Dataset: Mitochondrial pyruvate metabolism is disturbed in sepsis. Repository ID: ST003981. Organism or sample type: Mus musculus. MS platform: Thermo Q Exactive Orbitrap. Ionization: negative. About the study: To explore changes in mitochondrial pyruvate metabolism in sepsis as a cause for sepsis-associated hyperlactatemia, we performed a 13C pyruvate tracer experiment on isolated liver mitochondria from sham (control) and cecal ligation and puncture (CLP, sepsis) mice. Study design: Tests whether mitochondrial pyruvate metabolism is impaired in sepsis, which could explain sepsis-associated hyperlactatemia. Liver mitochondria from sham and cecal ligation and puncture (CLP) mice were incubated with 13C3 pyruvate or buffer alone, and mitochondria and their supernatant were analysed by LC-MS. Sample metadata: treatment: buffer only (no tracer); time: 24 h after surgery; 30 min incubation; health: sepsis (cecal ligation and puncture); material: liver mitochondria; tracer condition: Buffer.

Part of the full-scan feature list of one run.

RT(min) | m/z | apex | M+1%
0.78 | 208.950 | 6.7e6 | -
0.78 | 238.968 | 6.3e6 | -
0.78 | 116.921 | 5.9e6 | -
0.78 | 221.955 | 8.6e5 | -
0.78 | 101.061 | 7.1e5 | -
0.79 | 233.867 | 8.0e6 | -
0.79 | 177.968 | 5.7e6 | -
0.79 | 232.869 | 4.3e6 | -
0.80 | 161.046 | 7.4e6 | -
0.82 | 257.924 | 5.5e5 | -
0.88 | 113.024 | 2.9e6 | -
0.88 | 131.035 | 2.4e6 | -
0.88 | 143.035 | 2.1e6 | 7
0.88 | 155.002 | 1.8e6 | -
0.88 | 127.040 | 1.5e6 | -
0.88 | 109.030 | 1.1e6 | -
0.88 | 125.024 | 9.5e5 | -
0.88 | 71.014 | 7.6e5 | -
0.88 | 97.030 | 5.4e5 | -
0.92 | 291.988 | 5.5e5 | -
0.96 | 472.988 | 5.9e5 | -
0.96 | 413.964 | 5.8e5 | -
0.96 | 412.966 | 5.3e5 | -
0.97 | 283.010 | 9.5e5 | -
0.98 | 115.921 | 1.1e7 | -
0.98 | 237.005 | 6.8e6 | 6
0.98 | 297.025 | 6.2e6 | 8
0.98 | 298.023 | 5.2e5 | -
0.98 | 208.984 | 4.8e5 | -
0.99 | 236.007 | 2.2e6 | -
0.99 | 219.991 | 1.6e6 | -
0.99 | 296.027 | 1.4e6 | -
0.99 | 417.101 | 8.6e5 | -
0.99 | 238.002 | 8.2e5 | -
0.99 | 222.989 | 5.3e5 | -
0.99 | 157.087 | 5.1e5 | -
1.00 | 161.046 | 9.7e6 | -
1.00 | 101.024 | 4.5e6 | 4
1.00 | 158.119 | 3.0e6 | 9
1.00 | 166.087 | 2.8e6 | 10
1.00 | 115.040 | 2.1e6 | -
1.00 | 75.009 | 2.0e6 | -
1.00 | 156.043 | 1.4e6 | -
1.00 | 112.986 | 1.1e6 | -
1.00 | 145.051 | 1.0e6 | -
1.00 | 180.083 | 8.8e5 | -
1.00 | 153.056 | 4.9e5 | -
1.01 | 158.040 | 5.1e5 | -
1.02 | 127.001 | 2.7e6 | -
1.02 | 121.030 | 1.8e6 | -
1.02 | 147.020 | 7.7e5 | -
1.02 | 210.999 | 7.0e5 | -
1.02 | 150.056 | 4.5e5 | -
1.04 | 180.083 | 1.8e6 | -
1.04 | 333.949 | 1.4e6 | -
1.04 | 415.952 | 6.3e5 | -
1.04 | 180.082 | 5.2e5 | -
1.05 | 201.025 | 1.2e7 | 6
1.05 | 336.969 | 1.8e6 | 8
1.05 | 202.026 | 1.4e6 | 17
1.05 | 332.951 | 1.4e6 | 9
1.05 | 320.995 | 1.3e6 | -
1.05 | 299.001 | 1.0e6 | 14
1.05 | 283.027 | 9.5e5 | -
1.05 | 223.020 | 9.4e5 | -
1.05 | 414.955 | 4.6e5 | -
1.05 | 322.056 | 4.5e5 | -
1.06 | 227.101 | 2.0e6 | -
1.06 | 142.975 | 1.9e6 | -
1.06 | 352.943 | 1.3e6 | 10
1.06 | 238.993 | 1.2e6 | -
1.06 | 434.947 | 1.1e6 | -
1.06 | 180.094 | 6.1e5 | -
1.06 | 431.927 | 5.1e5 | -
1.07 | 418.973 | 9.3e5 | -
1.08 | 266.171 | 1.4e6 | 13
1.08 | 153.064 | 5.8e5 | -
1.08 | 304.186 | 5.2e5 | -
1.08 | 222.134 | 4.9e5 | -
1.08 | 450.921 | 4.9e5 | -
1.08 | 208.119 | 4.8e5 | -
1.08 | 323.144 | 4.5e5 | -
1.09 | 216.135 | 5.3e6 | 10
1.09 | 131.083 | 2.7e6 | 5
1.09 | 243.074 | 2.4e6 | 10
1.09 | 184.136 | 2.0e6 | -
1.09 | 173.104 | 1.7e6 | -
1.09 | 187.010 | 9.6e5 | 16
1.09 | 202.120 | 9.2e5 | -
1.09 | 254.967 | 8.5e5 | -
1.09 | 213.085 | 5.7e5 | -
1.09 | 163.073 | 5.6e5 | -
1.09 | 167.067 | 5.0e5 | -
1.10 | 244.166 | 3.5e6 | 12
1.10 | 120.067 | 1.8e6 | -
1.10 | 232.130 | 1.7e6 | 13
1.10 | 246.145 | 6.6e5 | -
1.10 | 273.156 | 6.0e5 | -
1.10 | 242.150 | 5.3e5 | -
1.11 | 244.141 | 5.2e5 | -
1.12 | 263.096 | 2.8e6 | 14
1.12 | 272.172 | 7.0e5 | -
1.12 | 225.099 | 6.0e5 | -
1.12 | 260.136 | 4.6e5 | -
1.13 | 314.979 | 1.0e6 | -
1.14 | 258.181 | 2.0e6 | 14
1.14 | 287.135 | 5.7e5 | -
1.15 | 255.109 | 8.5e5 | -
1.16 | 116.929 | 1.2e7 | -
1.16 | 154.062 | 6.8e6 | 6
1.19 | 393.962 | 5.9e5 | -
1.20 | 299.005 | 9.5e5 | -
1.23 | 202.987 | 1.6e6 | -
1.23 | 189.979 | 4.8e5 | -
1.23 | 286.187 | 4.5e5 | -
1.29 | 122.025 | 2.1e6 | -
1.29 | 94.030 | 1.6e6 | 6
1.29 | 118.030 | 4.7e5 | -
1.30 | 189.067 | 8.1e5 | -
1.30 | 133.051 | 6.9e5 | -
1.32 | 180.084 | 7.4e5 | -
1.33 | 746.283 | 6.6e5 | 30
1.33 | 806.303 | 6.0e5 | 42
1.34 | 202.989 | 6.6e5 | -
1.35 | 232.999 | 1.1e6 | 11
1.35 | 294.051 | 5.6e5 | -
1.37 | 249.977 | 8.2e5 | -
1.37 | 231.978 | 5.7e5 | -
1.38 | 232.975 | 4.6e6 | -
1.38 | 114.056 | 3.5e6 | -
1.38 | 221.958 | 8.6e5 | -
1.42 | 221.958 | 7.5e5 | -
1.46 | 145.062 | 9.8e6 | -
1.46 | 242.079 | 4.6e6 | -
1.46 | 104.035 | 4.4e6 | -
1.46 | 220.119 | 9.3e5 | -
1.47 | 131.046 | 7.9e6 | 7
1.47 | 124.007 | 5.7e6 | -
1.47 | 239.077 | 1.2e6 | 9
1.47 | 398.119 | 5.1e5 | -
1.47 | 250.984 | 4.9e5 | -
1.47 | 414.093 | 4.5e5 | -
1.48 | 103.040 | 1.9e6 | -
1.48 | 195.098 | 9.2e5 | -
1.48 | 186.038 | 6.6e5 | -
1.48 | 220.974 | 5.5e5 | -
1.48 | 180.084 | 5.0e5 | -
1.48 | 213.049 | 4.5e5 | -
1.49 | 242.079 | 7.6e6 | 7
1.49 | 361.136 | 4.5e6 | 10
1.49 | 74.025 | 2.3e6 | -
1.49 | 388.147 | 2.0e6 | 14
1.49 | 302.100 | 1.8e6 | 9
1.49 | 188.068 | 1.7e6 | -
1.49 | 113.036 | 1.6e6 | -
1.49 | 219.991 | 1.4e6 | -
1.49 | 114.020 | 1.2e6 | -
1.49 | 225.109 | 1.1e6 | -
1.49 | 573.220 | 9.9e5 | -
1.49 | 331.126 | 8.4e5 | -
1.49 | 272.086 | 6.9e5 | -
1.49 | 253.130 | 6.8e5 | -
1.49 | 374.030 | 5.3e5 | -
1.50 | 175.072 | 1.1e7 | 6
1.50 | 402.163 | 6.3e6 | 13
1.50 | 471.151 | 3.5e6 | 13
1.50 | 134.046 | 1.7e6 | -
1.50 | 345.141 | 1.0e6 | -
1.50 | 236.077 | 7.8e5 | -
1.50 | 429.104 | 7.4e5 | -
1.50 | 291.130 | 5.1e5 | -
1.50 | 313.112 | 4.8e5 | -
1.51 | 116.929 | 1.1e7 | -
1.51 | 88.040 | 1.0e7 | 4
1.51 | 202.083 | 9.5e6 | 7
1.51 | 127.051 | 4.8e6 | 4
1.51 | 115.921 | 4.5e6 | -
1.51 | 381.109 | 4.0e6 | -
1.51 | 101.024 | 3.7e6 | -
1.51 | 128.035 | 3.0e6 | -
1.51 | 209.114 | 2.5e6 | -
1.51 | 161.057 | 2.4e6 | -
1.51 | 89.024 | 2.0e6 | -
1.51 | 291.142 | 1.8e6 | 11
1.51 | 119.035 | 1.7e6 | -
1.51 | 227.065 | 1.1e6 | -
1.51 | 339.061 | 9.3e5 | -
1.51 | 284.098 | 8.8e5 | -
1.51 | 192.088 | 8.0e5 | -
1.51 | 262.000 | 7.0e5 | -
1.51 | 280.103 | 6.6e5 | -
1.51 | 79.957 | 6.0e5 | -
1.51 | 125.007 | 5.8e5 | -
1.51 | 261.002 | 5.7e5 | -
1.51 | 146.059 | 5.3e5 | -
1.51 | 264.999 | 4.4e5 | -
1.52 | 216.098 | 1.1e7 | 8
1.52 | 259.104 | 4.4e6 | 10
1.52 | 191.067 | 4.3e6 | 7
1.52 | 332.168 | 3.0e6 | -
